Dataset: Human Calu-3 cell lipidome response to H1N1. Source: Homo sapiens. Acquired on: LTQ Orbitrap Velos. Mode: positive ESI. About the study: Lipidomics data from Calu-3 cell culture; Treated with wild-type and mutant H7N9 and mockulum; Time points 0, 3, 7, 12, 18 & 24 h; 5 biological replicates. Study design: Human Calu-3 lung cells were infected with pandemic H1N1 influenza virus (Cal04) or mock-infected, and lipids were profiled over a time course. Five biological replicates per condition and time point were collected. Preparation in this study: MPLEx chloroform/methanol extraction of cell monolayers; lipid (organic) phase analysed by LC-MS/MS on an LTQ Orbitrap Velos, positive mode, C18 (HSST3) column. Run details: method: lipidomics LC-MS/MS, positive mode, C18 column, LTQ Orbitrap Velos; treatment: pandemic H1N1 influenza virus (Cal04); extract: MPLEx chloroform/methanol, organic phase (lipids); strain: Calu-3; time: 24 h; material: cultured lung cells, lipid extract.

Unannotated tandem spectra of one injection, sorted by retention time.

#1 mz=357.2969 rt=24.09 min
357.296:999 316.854:247 115.038:132 101.059:92 267.965:87 296.291:83 326.850:81 95.085:60 239.234:45 109.100:43 287.004:32 123.115:30 227.922:26 97.100:22 301.119:21 167.083:19 257.244:17 255.135:14

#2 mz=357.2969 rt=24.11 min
245.175:999 339.324:792 301.163:382 239.166:347 297.221:322 115.047:294 269.058:281 340.415:240 257.188:206 131.059:201 215.196:147 257.802:142 276.876:130 309.360:123 165.171:119 219.186:119 283.116:116 231.012:101

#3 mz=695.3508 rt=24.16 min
635.304:999 610.339:724 677.269:672 678.175:338 639.267:275 621.580:238 439.259:233 183.999:209 637.334:170 638.104:169 636.505:162 525.143:153 471.116:150 597.523:128 596.524:124 678.797:119 579.386:116 305.785:114

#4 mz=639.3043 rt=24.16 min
583.241:999 527.179:749 394.085:384 526.176:345 395.086:329 338.023:285 337.019:253 339.025:223 582.238:211 393.082:207 471.117:169 147.115:108 470.115:102 148.118:66 239.043:56 525.172:46 639.306:45 240.046:45

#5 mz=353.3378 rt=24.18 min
109.100:999 123.115:769 151.146:606 137.131:476 111.116:448 97.100:441 95.085:416 191.177:334 149.131:272 165.162:175 127.110:174 125.131:171 193.192:137 177.162:122 135.115:111 163.146:104 121.100:102 179.177:98

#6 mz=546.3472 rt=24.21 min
487.273:999 104.106:503 146.980:100 546.345:80 341.301:53

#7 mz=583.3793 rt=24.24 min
219.171:999 527.179:174 395.087:41 526.176:39 394.085:34 163.110:32 471.117:31 338.022:29 339.025:24 337.019:20

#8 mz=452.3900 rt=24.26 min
280.297:999 298.307:431 434.298:179 378.272:121 133.084:105 155.009:33 239.146:29 258.276:27

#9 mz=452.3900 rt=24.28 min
434.305:999 435.378:808 298.299:270 280.348:46 258.309:32 409.389:31

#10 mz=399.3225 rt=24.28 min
109.064:999 97.064:728 309.275:661 199.070:659 381.311:497 310.279:360 109.100:165 111.043:162 271.202:146 127.110:134 299.158:127 95.085:111 143.009:111 135.115:110 123.079:109 129.053:109 269.187:102 149.131:99

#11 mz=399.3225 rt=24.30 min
299.142:999 381.304:634 255.200:197 199.061:156 363.288:106 271.188:99 339.197:94 309.227:93 310.321:81 269.203:75 273.218:53 311.170:42 297.339:41 285.202:36 343.287:36 109.101:34 341.391:30 325.275:28

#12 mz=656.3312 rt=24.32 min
639.410:999 638.496:997 400.310:325 597.430:189 600.502:165 386.294:140 598.451:137 469.445:123 613.954:119 621.556:114 618.457:104 483.463:101 571.188:91 595.475:83 558.559:80 468.311:78 581.720:77 620.747:77

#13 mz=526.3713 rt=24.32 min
184.071:999 526.370:583 470.115:569 104.106:500 185.074:404 186.075:275 508.360:170 105.109:154 465.229:138 469.111:108 239.044:78 133.084:75 240.047:59 106.049:51 337.019:42 341.301:38 327.198:35 338.022:32

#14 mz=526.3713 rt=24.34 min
508.393:999 470.136:255 509.408:203 465.273:125 517.960:95 184.067:83 341.340:70 327.250:56 469.195:43 185.125:39 507.522:33 471.164:30 506.321:30 466.206:28 186.033:23

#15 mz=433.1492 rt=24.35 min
98.983:999 210.947:340 433.149:289 208.951:277 377.088:118 320.916:64 322.913:53 244.994:46 212.944:45 321.025:38

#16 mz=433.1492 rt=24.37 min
377.073:999 320.906:641 322.843:543 318.909:76 211.006:54 208.923:40 415.226:30

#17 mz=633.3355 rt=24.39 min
615.457:999 548.292:881 433.198:817 293.307:561 601.334:437 559.264:398 573.327:390 624.647:303 265.197:294 587.617:294 569.499:286 546.342:247 577.254:239 295.285:207 603.827:206 341.229:196 137.920:177 602.670:165

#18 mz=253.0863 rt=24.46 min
168.982:999 108.925:470 195.034:369 116.967:317 229.920:272 132.961:165 193.000:154 150.954:140 211.028:124 126.936:123 109.100:111 235.202:110 239.915:92 123.115:77 235.165:77 95.084:73 235.127:66 150.971:62

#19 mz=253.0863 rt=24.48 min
235.196:999 211.066:682 195.070:680 193.044:339 59.084:269 217.189:198 207.186:108 175.085:96 155.062:66 177.040:65 153.130:45 197.129:42 183.077:41 125.111:40 167.156:37 225.157:29 143.126:28 169.178:28

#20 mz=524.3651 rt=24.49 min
184.071:999 104.106:420 524.364:173 506.355:80 341.301:24 258.107:20

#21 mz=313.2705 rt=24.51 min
313.270:999 257.244:126 95.085:111 109.100:82 123.115:47 239.234:45 97.100:37 137.131:26 103.074:19 111.116:12 221.224:11 151.147:8 91.053:8 125.131:8 117.090:7 111.043:7 121.100:7 165.161:6

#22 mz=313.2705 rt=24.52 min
239.160:999 257.223:879 281.210:392 295.202:347 205.141:226 313.266:212 95.075:186 123.072:150 183.077:146 137.060:131 125.094:119 111.122:112 221.254:101 267.320:100 83.077:97 263.231:94 271.255:88 201.179:79

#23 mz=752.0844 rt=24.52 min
143.068:999 562.244:474 115.074:459 184.071:288 171.063:245 133.085:149 647.039:75 283.259:57 135.079:55 125.058:52 653.481:50 642.200:47 446.533:45 629.883:45 338.952:38

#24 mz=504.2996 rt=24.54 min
461.258:999 443.248:132 341.301:109 504.298:53 120.965:40 195.000:25 145.996:23

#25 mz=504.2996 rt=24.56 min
443.251:999 461.247:892 486.272:172 487.285:52 445.372:21

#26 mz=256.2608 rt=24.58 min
239.137:999 238.108:925 220.198:464 196.059:210 154.197:188 211.050:173 221.186:163 203.140:152 159.955:108 210.161:104 197.221:103 214.267:84 171.190:78 215.072:74 225.992:71 149.007:68 206.250:62 222.158:56

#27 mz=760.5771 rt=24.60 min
184.079:999 743.523:210 575.523:127 742.395:100 504.306:92 505.218:67 281.082:61 606.660:60 282.021:48 675.288:42 547.316:41 699.577:41 725.497:41 283.003:35 431.378:32 619.688:29 697.423:23 677.375:23

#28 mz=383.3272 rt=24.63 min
365.289:999 355.320:162 255.157:106 257.230:82 127.042:68 271.233:66 189.192:64 301.225:61 273.200:61 243.236:60 229.244:56 135.117:52 161.066:50 215.171:48 201.114:48 297.277:47 203.260:46 175.135:45

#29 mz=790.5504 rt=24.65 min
605.638:999 772.605:230 773.691:145 591.451:72 730.409:68 705.257:67 459.973:55 692.785:55 604.466:55 728.591:53 743.615:51 183.941:49 649.830:49 731.541:46 494.231:46 705.892:45 521.421:44 754.574:43

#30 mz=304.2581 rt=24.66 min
286.316:999 287.247:876 244.158:380 216.202:252 164.183:233 277.020:199 262.933:184 215.024:172 268.782:161 178.176:159 209.055:150 214.266:146 180.025:143 219.099:139 264.006:125 174.069:108 290.079:107 261.995:100

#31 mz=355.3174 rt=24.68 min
295.196:999 337.290:764 109.084:501 338.317:384 127.137:297 267.030:208 299.277:207 243.204:151 175.185:138 273.295:120 245.244:115 229.227:111 296.298:111 285.090:110 189.181:109 320.353:108 255.220:94 336.241:76

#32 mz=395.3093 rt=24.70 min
377.245:999 378.261:492 354.146:295 335.292:156 351.254:124 365.317:119 349.387:115 293.279:107 368.274:77 287.301:72 255.134:72 339.148:70 283.271:68 269.026:67 359.339:62 325.120:60 139.058:57 321.205:56

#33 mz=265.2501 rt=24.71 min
265.249:999 247.239:152 222.974:105 223.975:75 97.100:51 109.100:44 135.115:41 95.085:40 149.131:38 111.116:36 121.100:29 163.146:28 123.115:26 137.131:21 111.079:18 165.162:17 151.146:15 125.095:14

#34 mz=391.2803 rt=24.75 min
195.116:999 148.975:962 279.155:898 251.035:889 373.339:373 285.277:351 167.022:240 261.098:236 113.127:231 374.233:212 177.182:180 133.111:176 89.077:115 331.327:108 347.351:100 303.304:75 197.102:60 341.183:51

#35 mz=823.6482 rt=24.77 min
764.610:999 466.210:438 184.046:425 763.259:387 676.314:369 797.218:369 567.320:357 725.431:341 547.362:278 793.304:278 806.438:248 480.342:234 543.420:233 624.727:223 634.485:200 484.377:199 591.558:195 814.650:195

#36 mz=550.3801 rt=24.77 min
184.071:999 104.106:467 550.380:109 532.370:75 367.316:25 258.107:22

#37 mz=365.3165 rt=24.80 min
255.188:999 309.223:313 283.234:253 269.246:241 347.270:220 213.132:211 201.094:208 241.179:188 253.157:187 215.115:151 161.064:150 295.261:148 281.246:147 159.092:140 199.096:136 203.123:125 227.114:124 231.199:119

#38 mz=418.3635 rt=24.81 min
383.309:999 400.334:965 365.332:539 401.350:388 255.272:90 355.305:80 271.284:43 329.890:42 373.338:40 376.227:31 208.107:29 259.240:28 241.141:27 331.026:22 245.258:21 177.176:20

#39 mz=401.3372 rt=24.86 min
383.309:999 365.294:138 273.244:107 255.199:63 360.349:59 341.283:52 259.222:38 271.207:26 127.117:26 301.275:25 257.206:24 355.285:24 205.124:23 384.161:23

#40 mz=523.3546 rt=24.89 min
463.163:999 505.205:803 506.312:195 464.296:164 267.127:143 465.394:130 385.428:92 211.085:87 487.385:81 184.070:80 504.203:50 424.224:38 514.837:36 467.516:33 479.493:31 480.225:29 491.380:28 327.148:27

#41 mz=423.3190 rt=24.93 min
405.292:999 414.959:266 363.269:233 406.224:228 365.190:222 387.123:147 382.315:136 187.107:135 364.255:114 381.271:108 269.230:103 233.189:101 211.176:67 367.304:56 219.146:56 377.233:54 261.325:54 195.079:51

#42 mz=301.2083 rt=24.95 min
283.174:999 284.245:369 240.280:216 191.127:196 259.287:174 173.142:101 289.866:91 265.276:85 199.122:85 205.167:84 247.266:67 155.055:61 239.083:49 143.921:46 201.061:45 256.106:41 227.245:36 242.044:35

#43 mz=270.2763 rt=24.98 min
252.065:999 253.111:783 158.101:407 234.261:227 224.254:212 235.237:185 211.115:164 193.183:135 207.019:124 184.977:122 186.005:111 208.065:93 149.086:93 228.119:92 184.036:83 182.195:67 144.123:62 192.174:48

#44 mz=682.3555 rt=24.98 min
581.235:999 637.297:494 525.173:163 682.362:78 184.071:61 393.080:32 301.207:32 238.175:27 133.084:23 452.767:21

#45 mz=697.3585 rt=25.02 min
599.546:999 637.439:556 679.418:426 680.541:354 638.476:349 636.741:232 309.286:213 577.612:178 639.437:175 441.260:172 640.892:134 583.127:131 295.110:128 413.216:120 678.568:119 654.628:116 623.583:110 436.216:109

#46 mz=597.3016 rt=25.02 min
455.130:999 331.127:381 219.171:278 387.189:152 378.200:88 359.253:84 311.291:66 342.151:49 212.124:38 453.064:36 502.929:35 150.834:34 270.331:34 403.212:34 173.168:33 164.919:33 373.331:33 120.942:32

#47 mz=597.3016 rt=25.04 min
455.071:999 579.472:400 578.357:238 541.247:205 451.226:114 553.719:114 387.309:113 560.517:112 409.309:101 479.294:92 509.321:80 378.213:76 423.310:74 219.135:74 341.243:70 397.336:67 510.236:64 254.086:62

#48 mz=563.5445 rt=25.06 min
507.141:999 282.276:584 184.070:583 269.044:405 247.237:321 451.079:302 97.100:264 135.115:244 177.158:227 307.190:217 554.449:213 301.205:208 293.342:183 388.104:178 212.190:172 110.980:170 264.182:168 225.758:165

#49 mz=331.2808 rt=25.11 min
313.325:999 98.983:433 108.043:362 139.090:118 297.295:110 93.904:107 319.139:105 115.035:98 320.147:98 135.096:98 325.370:93 97.061:89 96.034:88

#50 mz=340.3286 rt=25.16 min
265.333:999 322.303:779 264.246:407 280.240:406 266.296:307 308.231:294 323.151:235 247.240:222 281.177:124 102.098:106 248.259:103 208.057:101 305.305:101 158.168:93 325.128:91 282.141:86 97.095:82 207.104:79

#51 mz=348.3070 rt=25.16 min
136.060:999 261.034:863 305.024:825 215.030:781 154.117:563 113.058:546 233.041:501 95.930:341 296.250:317 230.136:315 197.827:291 276.983:264

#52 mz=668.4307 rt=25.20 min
650.379:999 651.268:604 608.545:530 613.403:381 441.406:341 610.392:328 412.263:288 641.430:245 390.182:240 632.276:239 623.395:234 570.633:233 552.490:213 607.186:187 583.146:186 536.583:178 612.312:162 568.397:160

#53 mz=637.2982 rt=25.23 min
581.236:999 525.173:404 393.082:164 637.298:119 184.071:93 337.020:79 469.112:52

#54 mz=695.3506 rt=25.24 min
506.346:999 184.071:572 557.434:322 437.207:315 438.213:301 505.346:275 211.091:251 212.095:136 453.170:123 339.241:122 109.031:111 614.494:104

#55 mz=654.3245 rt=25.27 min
637.322:999 636.412:137 598.209:61 596.312:56 618.300:44 619.539:43 311.360:40 340.232:37 569.269:37 227.107:36 398.172:31 622.415:29 514.187:28 580.579:28 309.726:26 597.006:25 396.222:23 290.145:22

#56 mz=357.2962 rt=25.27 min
316.854:999 267.964:352 326.849:314 287.004:177 115.038:152 247.239:145 265.249:141 227.923:131 339.285:100 135.115:86 95.085:75 121.100:71 109.100:66 296.291:66 298.842:62 149.130:61 357.299:60 317.857:45

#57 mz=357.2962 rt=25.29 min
339.268:999 265.210:712 245.139:595 283.256:375 114.994:210 247.230:144 227.081:133 133.045:76 340.211:64 297.293:62 301.307:41 231.203:37 313.153:34 269.039:33 311.320:32 315.206:31 203.141:27 299.247:23

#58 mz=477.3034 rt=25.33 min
459.351:999 460.190:913 370.179:286 441.216:255 301.357:243 403.141:238 458.717:221 419.355:215 433.426:157 269.126:130 461.258:115 417.323:109 430.829:104 467.961:98 434.299:92 271.267:91 449.404:89 391.914:88

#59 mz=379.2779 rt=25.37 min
361.403:999 319.241:486 362.225:358 343.401:200 347.268:173 321.254:139 337.195:109 235.066:100 369.823:89 334.658:76 221.021:71 313.248:71 293.107:69 323.261:67 176.998:61 239.004:58 351.331:53 171.035:51

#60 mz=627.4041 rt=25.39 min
341.323:999 219.119:674 609.617:630 619.177:220 610.463:215 295.114:192 567.272:184 371.137:162 540.261:160 346.243:142 591.202:134 385.278:127 566.070:118 370.242:110 410.328:107 498.604:107 399.240:106 455.247:106
